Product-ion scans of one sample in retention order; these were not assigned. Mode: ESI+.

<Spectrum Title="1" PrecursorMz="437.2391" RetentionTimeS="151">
<mz>114.076 132.099 169.026 239.129 246.090 249.079 278.076 279.162 281.059 341.070 354.175 378.207 390.130 403.661 416.249 435.194 435.244 437.235</mz>
<I>118 118 105 139 126 110 113 136 113 123 134 121 110 126 146 126 110 999</I>
</Spectrum>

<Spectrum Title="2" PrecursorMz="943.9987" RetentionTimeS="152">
<mz>163.072 255.094 277.854 365.131 393.102 402.048 409.186 433.229 444.152 514.171 606.158 620.580 661.217 721.905 729.159 744.284 756.603 758.081</mz>
<I>654 586 620 620 775 586 620 775 896 999 672 586 637 654 637 603 689 637</I>
</Spectrum>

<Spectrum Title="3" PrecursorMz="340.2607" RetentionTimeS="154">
<mz>96.083 114.089 194.127 209.165 210.170 226.192 228.182 236.156 242.094 244.007 263.116 298.067 307.058 322.245 323.253 333.738 338.178 340.259</mz>
<I>213 177 170 330 188 244 188 181 209 195 223 202 227 276 181 170 177 999</I>
</Spectrum>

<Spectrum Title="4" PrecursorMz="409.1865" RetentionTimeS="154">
<mz>170.994 181.009 192.088 232.123 278.159 279.162 295.139 295.176 297.093 304.106 317.195 339.236 344.085 349.203 360.253 366.140 407.189 409.183</mz>
<I>221 205 258 242 415 289 200 247 200 342 210 242 200 221 205 273 631 999</I>
</Spectrum>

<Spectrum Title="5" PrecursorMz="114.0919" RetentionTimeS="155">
<mz>86.063 114.092</mz>
<I>138 999</I>
</Spectrum>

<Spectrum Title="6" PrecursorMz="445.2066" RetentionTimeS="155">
<mz>88.043 201.130 228.110 236.128 242.208 247.099 265.142 266.145 273.065 277.023 329.151 351.981 361.076 384.275 401.123 403.944 420.177 429.170</mz>
<I>215 224 269 242 197 224 999 264 215 242 202 220 220 197 246 309 255 197</I>
</Spectrum>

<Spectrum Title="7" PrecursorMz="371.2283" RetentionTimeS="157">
<mz>89.059 114.087 123.078 130.085 136.076 155.108 177.111 187.104 199.808 210.126 258.734 311.198 327.193 340.876 361.446 369.094 369.189 371.231</mz>
<I>443 281 350 250 287 287 999 287 262 275 262 256 269 387 325 337 512 856</I>
</Spectrum>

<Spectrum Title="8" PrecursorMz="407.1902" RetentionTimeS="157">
<mz>169.098 172.150 187.022 192.110 233.054 243.150 278.172 289.156 338.182 348.159 350.181 357.709 364.899 372.318 378.960 389.133 402.494 407.190</mz>
<I>253 300 270 288 294 300 288 306 300 241 394 253 382 241 235 335 276 999</I>
</Spectrum>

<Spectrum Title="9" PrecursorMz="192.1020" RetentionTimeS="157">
<mz>101.104 117.072 135.054 150.013 152.941 174.066 175.070 176.037 192.104</mz>
<I>509 726 763 654 545 818 708 999 908</I>
</Spectrum>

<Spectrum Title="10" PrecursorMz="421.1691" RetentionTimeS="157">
<mz>86.094 106.053 109.062 123.049 141.102 251.129 261.142 263.136 268.088 331.801 339.221 341.169 363.171 386.039 390.157 392.995 401.055 421.170</mz>
<I>251 256 353 310 251 256 240 251 358 278 289 331 390 283 256 251 246 999</I>
</Spectrum>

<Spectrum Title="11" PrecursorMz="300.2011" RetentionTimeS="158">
<mz>86.096 102.089 119.069 122.010 123.115 185.090 189.098 193.137 198.816 202.110 206.146 216.118 224.106 226.222 238.124 239.135 264.066 300.198</mz>
<I>214 362 222 230 214 230 238 576 226 354 218 306 214 218 270 230 262 999</I>
</Spectrum>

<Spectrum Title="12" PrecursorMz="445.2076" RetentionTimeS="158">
<mz>123.078 131.083 145.049 154.050 159.079 165.095 178.090 201.134 229.126 247.130 248.137 265.145 285.168 286.995 385.028 420.907 439.945 442.196</mz>
<I>405 322 283 328 278 289 278 278 344 483 283 999 278 294 278 294 377 278</I>
</Spectrum>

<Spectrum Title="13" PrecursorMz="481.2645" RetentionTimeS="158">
<mz>207.109 212.137 252.986 256.124 268.121 299.101 299.174 309.128 312.164 341.044 367.411 385.805 402.064 422.279 455.969 457.108 477.229 481.260</mz>
<I>159 131 134 212 146 140 209 168 134 146 243 187 140 177 143 143 143 999</I>
</Spectrum>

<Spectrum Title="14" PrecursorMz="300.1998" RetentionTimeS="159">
<mz>102.091 123.111 136.081 154.087 193.135 202.115 216.128 221.129 239.234 256.197 263.132 264.832 265.055 266.089 281.086 283.150 298.191 300.202</mz>
<I>449 337 275 376 298 281 359 337 326 309 270 298 292 309 275 286 331 999</I>
</Spectrum>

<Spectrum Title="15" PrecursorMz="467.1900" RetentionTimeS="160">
<mz>150.103 183.145 201.083 216.136 237.155 278.129 306.125 342.118 355.212 373.424 385.797 393.220 428.090 439.490 455.069 461.259 465.191 467.192</mz>
<I>263 290 274 258 290 285 333 252 252 408 311 258 252 317 252 258 532 999</I>
</Spectrum>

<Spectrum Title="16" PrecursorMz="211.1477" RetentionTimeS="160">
<mz>97.989 110.105 111.042 125.985 138.125 148.020 151.116 165.131 175.112 177.086 193.117 194.125 195.085 211.144</mz>
<I>160 136 228 240 253 290 345 296 222 265 321 74 222 999</I>
</Spectrum>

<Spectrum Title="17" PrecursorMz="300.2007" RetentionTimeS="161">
<mz>82.087 85.071 115.041 122.034 145.047 149.082 159.079 181.118 191.102 193.139 196.117 202.112 216.125 242.094 268.072 288.105 298.074 300.199</mz>
<I>300 287 262 393 293 337 381 262 300 999 281 443 556 412 393 300 325 912</I>
</Spectrum>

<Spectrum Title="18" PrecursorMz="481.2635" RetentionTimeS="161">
<mz>86.098 130.047 137.059 146.894 185.093 207.127 245.856 297.127 300.169 369.805 405.136 409.202 421.209 423.195 425.108 469.449 478.703 481.261</mz>
<I>71 81 82 81 72 72 71 71 79 71 71 91 84 71 72 95 69 999</I>
</Spectrum>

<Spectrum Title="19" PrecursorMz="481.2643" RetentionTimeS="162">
<mz>148.980 158.120 188.114 203.127 219.090 225.116 248.128 253.166 267.171 297.065 309.125 311.160 432.488 470.881 478.974 479.198 479.320 481.262</mz>
<I>52 49 40 53 44 44 45 41 43 49 42 49 42 46 49 64 49 999</I>
</Spectrum>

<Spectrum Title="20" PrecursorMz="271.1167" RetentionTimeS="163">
<mz>101.954 111.082 121.080 158.045 177.009 205.242 206.046 211.070 213.114 229.015 235.074 243.076 250.084 251.057 254.253 267.203 271.115</mz>
<I>242 411 257 257 353 360 198 279 242 88 287 235 191 191 220 220 999</I>
</Spectrum>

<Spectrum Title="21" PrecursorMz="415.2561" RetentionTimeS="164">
<mz>116.071 133.086 147.073 175.038 201.123 211.081 216.119 219.070 228.128 231.127 245.099 277.099 307.700 308.161 326.666 336.141 413.259 415.259</mz>
<I>466 457 415 372 381 457 457 372 483 406 466 440 423 466 398 491 576 999</I>
</Spectrum>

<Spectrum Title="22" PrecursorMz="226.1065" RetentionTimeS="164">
<mz>101.060 109.062 135.080 142.973 156.108 163.932 164.082 190.937 207.133 207.992 210.807 215.026 226.109</mz>
<I>196 166 216 137 279 166 250 129 133 166 183 287 999</I>
</Spectrum>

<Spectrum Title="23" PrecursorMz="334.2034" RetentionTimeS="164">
<mz>115.037 123.120 145.056 160.135 166.091 167.064 173.134 175.074 187.074 200.173 201.124 213.048 215.127 249.100 278.110 289.090 316.172 322.102</mz>
<I>284 252 321 442 247 247 284 263 252 252 279 300 999 273 289 263 337 300</I>
</Spectrum>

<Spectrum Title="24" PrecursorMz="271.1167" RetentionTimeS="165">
<mz>114.896 124.075 155.116 182.083 193.054 209.095 211.000 212.143 228.050 231.053 236.929 247.002 247.030 250.069 251.924 253.043 265.033 271.116</mz>
<I>177 207 240 232 215 207 379 181 274 261 198 257 337 202 219 253 198 999</I>
</Spectrum>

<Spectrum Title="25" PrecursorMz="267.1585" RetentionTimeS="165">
<mz>131.085 143.094 152.054 163.088 165.008 175.078 181.070 188.079 205.083 208.141 216.074 228.237 231.112 235.093 249.038 249.114 250.120 267.159</mz>
<I>161 184 161 168 188 161 158 158 174 181 184 164 188 174 158 999 161 724</I>
</Spectrum>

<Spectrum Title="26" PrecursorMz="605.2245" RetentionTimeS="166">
<mz>148.073 279.126 296.083 298.057 343.971 357.709 365.074 367.110 370.039 375.110 376.220 376.857 404.165 425.749 504.968 562.266 599.838 605.221</mz>
<I>183 200 175 183 265 175 175 172 172 175 229 179 200 175 261 204 200 999</I>
</Spectrum>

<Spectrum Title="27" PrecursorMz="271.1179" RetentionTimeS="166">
<mz>97.068 112.970 113.057 125.094 127.075 159.112 175.091 177.025 205.082 211.197 231.067 237.119 246.143 247.023 253.144 259.243 262.040 265.043</mz>
<I>655 671 706 758 844 637 637 982 999 603 809 740 930 689 689 620 982 655</I>
</Spectrum>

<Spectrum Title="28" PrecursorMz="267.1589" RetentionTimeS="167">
<mz>117.067 152.042 159.082 161.095 180.947 187.069 191.075 199.071 205.048 205.085 209.069 219.111 220.109 223.883 249.113 250.113 251.115 267.155</mz>
<I>199 250 213 222 199 199 296 236 213 199 199 231 204 236 731 634 199 999</I>
</Spectrum>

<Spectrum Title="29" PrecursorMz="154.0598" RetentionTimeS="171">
<mz>88.920 95.050 103.146 154.056</mz>
<I>292 357 44 999</I>
</Spectrum>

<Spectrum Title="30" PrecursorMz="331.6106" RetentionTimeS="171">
<mz>105.070 132.098 167.076 182.999 187.080 203.079 209.058 237.100 241.049 283.077 299.057 300.100 302.060 308.066 320.096 321.111 321.193 329.104</mz>
<I>464 401 384 392 410 392 392 401 490 490 651 500 669 410 526 535 518 999</I>
</Spectrum>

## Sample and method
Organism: Homo sapiens
MS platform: maXis
Study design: Skin molecules were sampled by swabbing the hands of volunteers and their mobile phones to test whether traces of a person can be detected on objects. Runs cover several hand samples per volunteer plus one phone sample.
Extract: ethanol-water (1:1)
Material: hand skin swab
Method: C18 reverse phase, ESI positive, maXis
Clinical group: healthy
Project: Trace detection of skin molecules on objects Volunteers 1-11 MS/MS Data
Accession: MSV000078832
